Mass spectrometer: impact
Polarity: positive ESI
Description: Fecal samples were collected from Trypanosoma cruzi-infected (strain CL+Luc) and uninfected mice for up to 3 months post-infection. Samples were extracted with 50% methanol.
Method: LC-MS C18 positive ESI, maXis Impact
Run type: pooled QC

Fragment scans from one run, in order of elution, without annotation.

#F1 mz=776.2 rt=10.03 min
223.1 (264), 225.0 (135), 285.0 (197), 299.1 (508), 355.1 (999), 356.1 (330), 357.1 (190), 359.0 (362), 371.1 (310), 429.1 (172)

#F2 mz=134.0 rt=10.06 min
62.9 (37), 62.9 (999), 64.9 (679), 122.0 (257), 124.0 (207)

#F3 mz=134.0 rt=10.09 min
62.9 (37), 62.9 (999), 64.9 (682), 122.0 (417), 124.0 (376), 132.0 (47), 134.0 (45), 134.1 (71)

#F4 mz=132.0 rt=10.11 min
62.9 (999), 64.9 (452), 80.9 (23), 86.1 (28), 99.0 (38), 122.0 (335), 124.0 (183), 132.0 (64)

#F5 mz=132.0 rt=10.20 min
62.9 (999), 64.9 (377), 86.1 (28), 92.9 (21), 99.0 (26), 122.0 (305), 123.0 (24), 124.0 (136), 132.0 (32)

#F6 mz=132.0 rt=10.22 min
62.9 (999), 64.9 (499), 80.9 (44), 99.0 (64), 105.0 (53), 122.0 (427), 124.0 (178), 132.0 (33)

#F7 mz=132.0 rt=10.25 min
62.9 (999), 64.9 (538), 80.9 (50), 86.1 (29), 99.0 (25), 122.0 (352), 124.0 (184), 132.0 (97)

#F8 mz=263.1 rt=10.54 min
122.0 (999), 124.0 (444), 132.0 (115), 139.0 (44), 140.0 (111), 145.0 (179), 179.0 (54), 181.0 (351), 183.0 (59), 261.1 (187)

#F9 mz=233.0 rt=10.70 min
122.0 (65), 149.0 (999), 149.1 (47), 150.0 (40), 151.0 (665), 159.0 (138), 161.0 (64), 172.0 (68), 174.0 (43), 189.9 (56)

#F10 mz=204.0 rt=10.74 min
62.9 (90), 64.9 (36), 122.0 (999), 124.0 (345), 132.0 (152), 140.0 (95), 142.0 (43), 179.0 (50), 181.0 (99), 183.0 (49)

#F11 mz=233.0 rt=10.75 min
122.0 (82), 149.0 (999), 149.1 (45), 150.0 (55), 151.0 (577), 159.0 (133), 161.0 (57), 174.0 (43), 181.0 (42), 187.9 (54)

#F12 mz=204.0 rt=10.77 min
62.9 (90), 64.9 (54), 122.0 (999), 124.0 (399), 132.0 (91), 134.0 (55), 140.0 (63), 145.0 (37), 181.0 (155), 183.0 (42)
